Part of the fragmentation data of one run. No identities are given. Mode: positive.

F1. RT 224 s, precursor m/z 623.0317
623.032 100
540.004 94
477.985 36
558.014 33
393.964 20
475.990 20
455.982 18
413.971 14
415.966 13
331.944 10
541.005 8
351.950 7
289.929 7
457.980 6
353.946 4
290.914 4
311.934 4

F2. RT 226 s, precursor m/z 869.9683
869.968 100
862.971 8
861.458 6
863.474 5
861.955 4
860.958 3
863.981 3
749.927 3
593.625 3
86.064 2
864.957 2
593.294 2
70.030 2
120.054 2
820.426 2
864.464 2
853.985 2
473.268 2

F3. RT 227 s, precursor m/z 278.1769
191.066 100
233.116 93
218.091 68
117.042 66
205.082 58
105.040 54
278.177 48
91.023 42
155.062 39
179.064 37
204.074 33
178.057 30
203.066 29
192.071 25
129.043 23
193.080 16
234.119 14
115.026 12

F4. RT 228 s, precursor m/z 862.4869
862.487 100
437.196 4
742.451 4
741.946 4
231.154 4
409.202 3
812.451 3
169.112 3
812.954 2
338.127 2
813.454 2
86.063 2
211.126 2
70.030 2
550.289 2
441.301 2
803.444 2
755.382 2

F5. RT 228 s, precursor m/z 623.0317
540.003 100
623.031 92
477.985 37
558.014 31
393.963 23
455.983 22
475.990 22
413.970 14
415.964 14
331.943 12
541.006 9
351.950 9
289.932 6
457.977 6
353.948 5
269.923 5
395.959 4
373.955 4

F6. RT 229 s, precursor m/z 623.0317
623.031 100
540.004 99
477.985 37
558.015 33
393.963 22
475.988 21
455.982 18
415.966 14
413.971 13
331.943 11
541.007 10
351.951 9
289.931 6
457.979 6
353.947 5
290.915 5
125.965 5
287.935 4

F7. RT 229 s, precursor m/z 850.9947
437.196 100
409.202 90
231.154 70
169.112 68
508.274 66
644.011 59
441.302 53
86.064 46
550.285 41
338.125 35
183.129 30
438.198 23
324.219 22
410.207 21
607.341 21
211.125 20
381.207 19
442.305 18

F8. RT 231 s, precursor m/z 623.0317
623.031 100
540.003 99
477.985 41
558.014 33
475.989 24
393.964 24
455.983 20
415.966 14
413.969 14
331.944 12
541.006 9
351.951 8
457.979 6
289.930 5
329.950 5

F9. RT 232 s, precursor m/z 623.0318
540.003 100
623.031 97
477.984 37
558.014 34
393.963 23
475.988 21
455.982 17
413.971 15
415.966 12
541.009 11
331.945 10
351.952 8
289.930 6
457.977 5
353.946 5
373.955 5
269.921 4
287.935 4

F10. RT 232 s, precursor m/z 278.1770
191.065 100
218.091 83
117.042 74
233.115 67
105.041 65
205.082 62
91.023 61
179.065 47
155.063 47
204.074 38
278.176 36
178.056 34
203.067 28
129.042 26
192.072 21
217.083 14
219.095 14
234.120 14

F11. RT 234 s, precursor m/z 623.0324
623.032 100
540.004 98
477.986 38
558.014 33
475.989 22
393.964 22
455.982 20
413.970 13
415.967 13
541.008 11
331.944 10
351.953 9
289.931 7
457.978 6
353.946 6
478.984 4
373.958 4

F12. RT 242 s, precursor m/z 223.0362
208.994 100
207.014 93
190.981 82
130.977 19
210.991 10
148.989 10
169.012 9
192.976 8
166.999 8
189.002 8
209.993 7
191.983 7
167.033 5
196.957 5
208.013 5
171.988 4

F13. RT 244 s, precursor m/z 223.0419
208.993 100
207.014 82
190.982 47
148.987 11
130.975 11
209.996 8
210.992 8
169.015 7
151.001 6
73.013 6
194.974 6
166.962 6
112.004 5
155.002 5
170.993 4

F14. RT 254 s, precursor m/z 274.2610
274.261 100
256.249 17
88.043 8
106.058 6
230.232 5
257.254 4
148.989 3
102.063 3
70.030 3
212.220 2
130.974 2
191.065 1

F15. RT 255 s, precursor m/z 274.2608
274.261 100
256.251 19
230.233 10
88.042 10
106.055 9
102.061 7
89.048 5

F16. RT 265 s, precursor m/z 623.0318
540.003 100
623.031 95
477.986 38
558.014 33
475.990 22
393.964 20
455.983 18
415.966 15
413.968 13
541.005 10
331.944 10
289.929 7
351.951 6
457.978 6
269.924 5
353.946 5
373.956 4
291.926 4

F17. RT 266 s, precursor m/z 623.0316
540.004 100
623.033 97
477.985 40
558.016 33
393.962 22
455.983 20
475.990 20
415.965 14
413.972 12
331.944 11
541.007 8
351.951 7
457.979 7
289.930 7
353.946 5
269.925 5
478.983 4

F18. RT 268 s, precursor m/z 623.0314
540.003 100
623.032 92
477.985 42
558.016 31
393.964 22
475.989 22
455.983 21
413.971 17
415.967 13
331.944 11
351.951 10
541.010 8
289.930 7
457.978 7
287.935 6
373.956 5
353.946 5
395.959 5

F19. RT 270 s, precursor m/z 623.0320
540.003 100
623.032 97
477.986 36
558.015 33
393.963 23
475.989 22
455.982 19
413.971 14
415.966 14
331.943 12
541.006 11
351.951 10
457.979 8
353.947 6
289.930 6
291.926 5
269.924 4
290.915 4

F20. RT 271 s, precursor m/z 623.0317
540.004 100
623.031 95
477.986 38
558.015 31
475.989 21
393.964 20
455.982 20
415.966 14
413.970 12
331.944 11
541.006 11
351.950 10
289.931 7
457.979 7
353.947 6
269.922 4
290.914 4
478.979 4

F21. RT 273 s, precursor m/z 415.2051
119.058 100
135.054 14
120.062 13
107.056 11
91.022 5
133.039 3

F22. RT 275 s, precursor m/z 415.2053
119.057 100
135.055 13
120.061 13
107.056 11
91.022 5
148.988 4
246.971 4
136.057 3

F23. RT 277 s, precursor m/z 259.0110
130.975 100
148.988 60
167.002 22
184.970 11
112.961 9
166.956 7
98.947 5
118.973 4
172.006 4
186.965 3
131.980 3

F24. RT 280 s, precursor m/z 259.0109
130.975 100
148.988 66
167.001 26
166.956 10
112.962 7
184.967 6
131.980 5
168.956 4
98.947 4
100.960 4
132.975 4
136.987 4
229.045 4
150.988 4

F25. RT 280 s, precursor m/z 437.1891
437.187 100
148.988 12
303.111 9
223.033 5
171.044 5
130.975 4
211.127 4

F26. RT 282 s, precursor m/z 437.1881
437.187 100
303.107 14
205.020 9
148.987 8
435.268 4
304.112 4

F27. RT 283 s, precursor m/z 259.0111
130.975 100
148.988 67
167.001 28
112.962 22
184.969 8
100.961 8
98.943 6
166.955 6
86.944 6
118.975 4
168.952 4
107.020 4
223.039 4
185.013 3
118.999 3

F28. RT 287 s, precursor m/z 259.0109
130.976 100
148.988 72
167.000 32
166.958 12
112.962 7
98.945 6
186.964 5
86.943 5
223.035 5
155.057 4
185.012 4

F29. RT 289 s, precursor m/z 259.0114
130.975 100
148.988 51
167.001 39
112.961 10
166.958 8
98.943 8
223.031 7
184.968 7
229.046 5
136.987 5
100.958 5
185.007 5
116.959 4
147.021 4

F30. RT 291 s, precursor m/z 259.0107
130.977 100
148.988 82
167.000 37
184.968 14
98.944 8
112.964 8
223.031 5
166.957 5

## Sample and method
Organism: Bacillus sp.
MS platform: impact HD
Medium: TSB
Extract: SPE HLB, 100% MeOH elution
Setting: human skin isolate
Material: culture extract of skin isolate
Study: Human Skin Microbiome Isolates
